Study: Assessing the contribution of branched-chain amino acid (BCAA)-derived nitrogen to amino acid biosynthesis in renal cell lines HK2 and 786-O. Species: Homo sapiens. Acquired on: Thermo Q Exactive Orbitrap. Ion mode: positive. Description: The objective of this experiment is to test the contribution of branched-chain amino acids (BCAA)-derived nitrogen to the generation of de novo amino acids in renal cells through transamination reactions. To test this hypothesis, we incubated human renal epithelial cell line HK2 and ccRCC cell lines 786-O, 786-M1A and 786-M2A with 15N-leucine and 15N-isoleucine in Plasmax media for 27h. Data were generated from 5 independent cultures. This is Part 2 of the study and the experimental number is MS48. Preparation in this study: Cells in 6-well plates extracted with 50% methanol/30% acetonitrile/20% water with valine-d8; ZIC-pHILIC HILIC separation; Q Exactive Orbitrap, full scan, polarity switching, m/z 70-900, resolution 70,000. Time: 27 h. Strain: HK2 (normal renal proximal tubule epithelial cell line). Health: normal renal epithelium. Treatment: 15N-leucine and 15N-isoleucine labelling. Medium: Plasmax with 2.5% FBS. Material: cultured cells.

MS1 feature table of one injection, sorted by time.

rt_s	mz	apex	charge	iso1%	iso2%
531	140.010	3.7e5	-	-	-
531	386.124	2.3e5	1	33	-
531	452.064	2.0e5	-	-	-
531	142.047	1.3e5	-	-	-
531	270.147	1.3e5	-	-	-
532	406.130	6.1e5	1	16	-
532	103.058	4.9e5	-	-	-
532	311.025	3.2e5	-	-	-
532	446.064	3.0e5	-	-	-
532	129.065	1.3e5	-	-	-
532	392.286	1.3e5	-	-	-
532	533.105	1.0e5	-	-	-
533	275.102	1.2e6	-	-	-
533	445.163	1.1e6	-	-	-
533	193.094	8.1e5	1	11	-
533	161.091	5.0e5	-	-	-
533	233.062	3.4e5	-	-	-
533	335.156	2.9e5	-	-	-
533	310.112	2.4e5	-	-	-
533	252.047	1.5e5	-	-	-
533	144.992	1.2e5	-	-	-
533	389.213	1.0e5	-	-	-
533	97.076	9.9e4	-	-	-
535	385.127	1.1e6	-	-	-
535	381.072	8.7e5	-	-	-
535	120.078	2.5e5	-	-	-
535	253.179	2.4e5	-	-	-
535	274.091	2.2e5	-	-	-
535	120.050	2.0e5	-	-	-
535	260.221	1.9e5	-	-	-
535	264.158	1.5e5	-	-	-
535	344.226	1.3e5	-	-	-
535	458.021	1.1e5	-	-	-
535	209.068	1.1e5	-	-	-
535	226.106	1.0e5	-	-	-
535	406.278	9.7e4	-	-	-
535	120.074	9.6e4	-	-	-
536	121.062	2.1e5	-	-	-
536	331.152	1.9e5	-	-	-
536	292.101	1.2e5	-	-	-
537	84.044	1.2e6	-	-	-
537	194.117	5.3e5	-	-	-
537	441.995	2.5e5	-	-	-
537	528.068	1.5e5	-	-	-
537	447.158	1.3e5	-	-	-
537	567.010	1.3e5	-	-	-
537	596.214	1.1e5	-	-	-
537	126.006	1.1e5	-	-	-
537	154.086	1.1e5	-	-	-
537	495.108	9.6e4	-	-	-
538	213.093	4.3e5	-	-	-
538	506.086	2.5e5	-	-	-
538	236.080	2.3e5	-	-	-
538	350.121	2.0e5	-	-	-
538	588.991	1.5e5	-	-	-
538	423.181	1.4e5	-	-	-
538	212.010	1.4e5	-	-	-
538	401.193	1.3e5	-	-	-
538	383.216	1.3e5	-	-	-
538	382.075	1.2e5	-	-	-
538	189.123	1.2e5	-	-	-
540	212.106	4.8e5	-	-	-
540	245.079	3.0e5	-	-	-
540	212.126	2.7e5	-	-	-
540	189.030	1.9e5	-	-	-
540	139.050	1.7e5	-	-	-
540	670.041	1.1e5	-	-	-
541	330.007	9.4e5	-	-	-
541	143.048	4.0e5	-	-	-
541	108.011	3.1e5	-	-	-
541	523.046	2.7e5	-	-	-
541	322.153	2.1e5	-	-	-
541	212.081	2.0e5	-	-	-
541	251.174	1.7e5	-	-	-
541	232.040	1.6e5	-	-	-
541	212.078	1.1e5	-	-	-
542	251.035	7.8e5	-	-	-
542	315.157	6.8e5	-	-	-
542	130.159	4.9e5	-	-	-
542	398.031	4.3e5	-	-	-
542	350.112	4.2e5	-	-	-
542	484.104	3.9e5	-	-	-
542	106.086	3.9e5	-	-	-
542	177.069	3.9e5	-	-	-
542	359.090	3.8e5	-	-	-
542	148.042	3.7e5	-	-	-
542	127.021	2.4e5	-	-	-
542	122.096	2.1e5	-	-	-
542	545.028	1.9e5	-	-	-
542	211.012	1.5e5	-	-	-
542	246.021	1.1e5	-	-	-
542	173.080	1.0e5	-	-	-
542	237.169	1.0e5	-	-	-
542	215.163	9.6e4	-	-	-
543	420.013	3.2e5	-	-	-
543	570.177	1.8e5	-	-	-
543	427.152	1.8e5	-	-	-
543	126.036	1.6e5	-	-	-
543	94.065	1.5e5	-	-	-
543	127.018	1.3e5	-	-	-
543	234.113	1.0e5	-	-	-
543	273.017	9.9e4	-	-	-
543	308.090	9.0e4	-	-	-
545	172.109	8.9e4	-	-	-
546	251.053	1.7e5	-	-	-
546	87.044	1.2e5	-	-	-
546	126.028	9.8e4	-	-	-
549	136.061	3.1e5	-	-	-
549	294.999	2.1e5	-	-	-
549	463.977	1.7e5	-	-	-
549	610.973	1.3e5	-	-	-
549	246.132	1.1e5	-	-	-
549	155.106	1.1e5	-	-	-
549	183.101	1.1e5	-	-	-
549	141.090	1.0e5	-	-	-
549	178.107	9.2e4	-	-	-
550	235.912	1.2e6	1	5	18
550	250.999	1.0e6	-	-	-
550	169.985	1.0e6	-	-	-
550	149.023	6.7e5	-	-	-
550	98.984	6.7e5	-	-	-
550	88.075	6.2e5	-	-	-
550	217.106	5.6e5	-	-	-
550	145.985	4.8e5	-	-	-
550	288.224	4.4e5	-	-	-
550	251.184	3.7e5	-	-	-
550	316.981	2.9e5	-	-	-
550	100.075	2.7e5	-	-	-
550	146.165	2.4e5	-	-	-
550	125.107	2.2e5	-	-	-
550	320.242	2.2e5	-	-	-
550	202.179	2.0e5	-	-	-
550	164.066	2.0e5	-	-	-
550	209.977	1.9e5	-	-	-
550	306.180	1.7e5	-	-	-
550	170.117	1.6e5	-	-	-
550	306.253	1.4e5	-	-	-
550	306.245	1.4e5	-	-	-
550	245.149	1.3e5	-	-	-
550	227.102	1.3e5	-	-	-
550	283.164	1.3e5	-	-	-
550	167.106	1.3e5	-	-	-
550	212.180	1.1e5	-	-	-
550	129.127	1.1e5	-	-	-
550	262.123	1.1e5	-	-	-
550	234.917	9.4e4	-	-	-
551	240.169	1.6e5	-	-	-
551	432.067	1.2e5	-	-	-
551	196.063	1.0e5	-	-	-
552	177.054	2.2e5	-	-	-
552	133.062	1.5e5	-	-	-
552	244.117	1.4e5	-	-	-
552	168.068	1.1e5	-	-	-
552	254.173	9.2e4	-	-	-
554	110.071	1.1e6	-	-	-
554	114.055	5.2e5	-	-	-
554	343.152	4.7e5	-	-	-
554	277.198	1.5e5	-	-	-
554	105.953	1.4e5	-	-	-
554	173.091	1.3e5	-	-	-
554	191.102	1.1e5	-	-	-
554	188.127	9.1e4	-	-	-
555	335.093	5.7e5	-	-	-
555	128.953	3.2e5	-	-	-
555	101.115	2.0e5	-	-	-
556	86.060	1.1e6	-	-	-
556	98.984	6.4e5	-	-	-
556	103.955	3.0e5	-	-	-
556	232.190	2.7e5	-	-	-
556	112.120	1.7e5	-	-	-
556	252.076	1.7e5	-	-	-
556	462.144	1.5e5	-	-	-
556	306.245	1.4e5	-	-	-
556	184.072	1.4e5	-	-	-
557	328.185	5.2e5	-	-	-
557	418.051	5.0e5	-	-	-
557	416.054	4.9e5	-	-	-
557	376.268	4.0e5	-	-	-
557	230.095	3.2e5	-	-	-
557	236.149	2.6e5	-	-	-
557	128.070	2.2e5	-	-	-
557	90.091	2.2e5	-	-	-
557	132.049	2.1e5	-	-	-
557	111.055	1.2e5	-	-	-
559	131.081	9.0e5	-	-	-
559	90.058	3.5e5	-	-	-
559	92.059	2.4e5	-	-	-
563	157.073	6.2e5	-	-	-
563	90.078	1.2e5	-	-	-
564	114.127	1.1e6	-	-	-
565	90.063	2.1e5	-	-	-
566	115.050	6.2e5	-	-	-
569	496.213	7.4e5	-	-	-
571	264.142	6.6e5	-	-	-
571	438.377	3.3e5	-	-	-
573	673.297	3.2e5	-	-	-
573	91.988	2.5e5	-	-	-
574	291.130	3.7e5	-	-	-
575	87.078	1.1e6	-	-	-
576	622.246	1.0e6	-	-	-
576	132.201	8.9e5	-	-	-
576	221.018	6.5e5	-	-	-
577	132.044	1.2e6	-	-	-
577	139.017	9.5e5	-	-	-
577	235.024	7.6e5	-	-	-
579	184.073	1.1e6	-	-	-
579	283.109	8.3e5	-	-	-
580	336.086	1.2e6	-	-	-
580	257.996	6.8e5	-	-	-
580	473.168	5.7e5	-	-	-
580	469.196	5.4e5	-	-	-
580	258.082	5.0e5	-	-	-
581	124.998	5.6e5	-	-	-
581	258.087	5.0e5	-	-	-
581	302.073	3.4e5	-	-	-
581	440.060	2.4e5	-	-	-
582	258.154	1.1e6	-	-	-
582	98.984	6.8e5	-	-	-
582	363.084	6.5e5	-	-	-
582	131.081	5.4e5	-	-	-
582	258.140	3.2e5	-	-	-
582	89.071	1.7e5	-	-	-
585	110.027	7.0e5	-	-	-
585	526.429	3.7e5	-	-	-
585	258.224	3.3e5	-	-	-
586	142.159	5.4e5	-	-	-
586	158.080	4.2e5	-	-	-
586	332.004	3.4e5	-	-	-
586	365.145	2.8e5	-	-	-
586	270.147	2.1e5	-	-	-
589	98.984	7.5e5	-	-	-
589	195.122	3.3e5	-	-	-
589	313.174	2.1e5	-	-	-
589	132.108	2.0e5	-	-	-
589	193.094	1.1e5	-	-	-
590	120.065	1.2e6	-	-	-
590	88.075	6.8e5	-	-	-
590	157.073	6.2e5	-	-	-
590	335.093	3.1e5	-	-	-
590	310.234	3.0e5	-	-	-
590	346.030	2.6e5	-	-	-
590	306.245	1.9e5	-	-	-
590	97.039	1.8e5	-	-	-
590	138.065	1.7e5	-	-	-
590	180.101	9.7e4	-	-	-
591	151.032	2.0e5	-	-	-
591	350.325	1.7e5	-	-	-
591	240.170	1.6e5	-	-	-
593	158.153	5.0e5	-	-	-
593	156.083	4.0e5	-	-	-
593	111.055	2.9e5	-	-	-
593	405.198	2.6e5	-	-	-
593	234.132	2.3e5	-	-	-
593	277.198	1.5e5	-	-	-
594	156.056	2.8e5	-	-	-
594	156.097	2.3e5	-	-	-
594	610.181	2.0e5	-	-	-
594	416.054	1.5e5	-	-	-
594	351.112	1.5e5	-	-	-
594	330.138	1.3e5	-	-	-
594	156.023	1.2e5	-	-	-
595	128.953	8.5e5	-	-	-
595	169.058	6.3e5	-	-	-
595	95.060	2.0e5	-	-	-
595	198.185	1.8e5	-	-	-
595	101.107	1.4e5	-	-	-
595	129.127	1.2e5	-	-	-
596	263.073	2.5e5	-	-	-
596	130.086	2.4e5	-	-	-
596	239.148	2.0e5	-	-	-
596	234.917	2.0e5	-	-	-
596	298.095	1.8e5	-	-	-
596	254.993	1.4e5	-	-	-
596	217.129	1.2e5	-	-	-
598	162.112	1.1e6	-	-	-
598	132.119	6.4e5	-	-	-
598	166.097	2.0e5	-	-	-
598	117.074	1.5e5	-	-	-
598	156.130	1.3e5	-	-	-
599	350.112	4.6e5	-	-	-
599	375.197	2.8e5	-	-	-
599	112.120	1.5e5	-	-	-
599	105.953	1.4e5	-	-	-
600	133.060	1.2e6	-	-	-
600	130.044	3.0e5	-	-	-
600	462.145	1.7e5	-	-	-
600	512.414	1.5e5	-	-	-
600	220.169	1.5e5	-	-	-
600	227.102	1.4e5	-	-	-
600	93.044	1.3e5	-	-	-
600	155.106	1.2e5	-	-	-
601	130.065	2.5e5	-	-	-
601	367.163	2.4e5	-	-	-
601	365.145	1.3e5	-	-	-
601	336.309	1.3e5	-	-	-
601	173.080	1.2e5	-	-	-
603	191.039	4.7e5	-	-	-
603	102.055	3.3e5	-	-	-
603	448.141	1.6e5	-	-	-
603	452.393	1.5e5	-	-	-
603	147.087	1.2e5	-	-	-
604	152.031	3.3e5	-	-	-
604	139.050	1.9e5	-	-	-
604	213.021	1.7e5	-	-	-
604	156.058	1.7e5	-	-	-
604	611.183	1.5e5	-	-	-
604	380.145	1.5e5	-	-	-
604	350.121	1.1e5	-	-	-
605	185.032	2.5e5	-	-	-
605	408.367	1.8e5	-	-	-
605	190.049	1.3e5	-	-	-
605	212.108	1.2e5	-	-	-
605	142.117	1.2e5	-	-	-
607	98.984	6.0e5	-	-	-
607	151.047	5.2e5	-	-	-
607	132.101	4.6e5	-	-	-
607	146.092	4.6e5	-	-	-
607	125.070	3.1e5	-	-	-
607	358.163	3.1e5	-	-	-
607	106.086	2.7e5	-	-	-
607	89.071	2.1e5	-	-	-
607	354.283	1.8e5	-	-	-
607	388.226	1.8e5	-	-	-
607	142.122	1.7e5	-	-	-
607	212.061	1.3e5	-	-	-
608	132.060	8.2e5	-	-	-
608	88.075	7.3e5	-	-	-
608	177.024	4.1e5	-	-	-
608	130.055	3.8e5	-	-	-
608	132.094	3.6e5	-	-	-
608	147.057	3.3e5	-	-	-
608	172.073	3.2e5	-	-	-
608	151.096	2.8e5	-	-	-
608	130.034	2.4e5	-	-	-
608	165.113	1.7e5	-	-	-
608	262.143	1.6e5	-	-	-
608	345.074	1.3e5	-	-	-
608	158.173	1.2e5	-	-	-
609	204.122	5.9e5	-	-	-
609	388.111	2.3e5	-	-	-
609	87.055	2.0e5	-	-	-
609	126.136	1.7e5	-	-	-
609	134.057	1.3e5	-	-	-
610	402.127	3.0e5	-	-	-
610	189.123	1.8e5	-	-	-
610	82.052	1.2e5	-	-	-
612	171.060	2.4e5	-	-	-
612	380.335	2.0e5	-	-	-
612	252.066	1.3e5	-	-	-
612	112.086	1.3e5	-	-	-
612	199.180	1.0e5	-	-	-
613	405.208	7.2e5	-	-	-
613	177.054	2.2e5	-	-	-
613	257.148	1.6e5	-	-	-
613	244.117	1.5e5	-	-	-
613	250.987	9.9e4	-	-	-
613	172.132	9.1e4	-	-	-
614	251.069	5.0e5	-	-	-
614	570.455	1.5e5	-	-	-
614	538.161	1.3e5	-	-	-
614	89.059	1.1e5	-	-	-
614	483.407	1.1e5	-	-	-
614	170.096	1.0e5	-	-	-
615	236.112	1.8e5	-	-	-
615	416.054	1.6e5	-	-	-
615	128.106	1.3e5	-	-	-
615	207.158	1.1e5	-	-	-
615	247.226	9.3e4	-	-	-
617	139.017	1.1e6	-	-	-
617	146.165	3.5e5	-	-	-
617	344.033	2.3e5	-	-	-
617	328.185	1.9e5	-	-	-
617	163.053	1.8e5	-	-	-
617	202.921	1.6e5	-	-	-
617	280.164	1.3e5	-	-	-
617	228.268	1.2e5	-	-	-
617	274.909	1.2e5	-	-	-
617	116.107	1.1e5	-	-	-
617	167.106	1.0e5	-	-	-
617	146.081	1.0e5	-	-	-
617	114.055	9.8e4	-	-	-
617	226.106	9.5e4	-	-	-
617	413.264	9.2e4	-	-	-
617	125.096	9.2e4	-	-	-
617	109.064	9.1e4	-	-	-
618	88.075	7.3e5	-	-	-
618	98.984	6.9e5	-	-	-
618	309.202	3.1e5	-	-	-
618	310.234	2.5e5	-	-	-
618	172.096	2.1e5	-	-	-
618	202.179	2.1e5	-	-	-
618	174.991	2.0e5	-	-	-
618	260.221	1.8e5	-	-	-
618	418.051	1.7e5	-	-	-
618	127.086	1.6e5	-	-	-
618	122.081	1.4e5	-	-	-
618	170.117	1.4e5	-	-	-
618	198.112	1.4e5	-	-	-
618	189.178	1.3e5	-	-	-
618	117.091	1.1e5	-	-	-
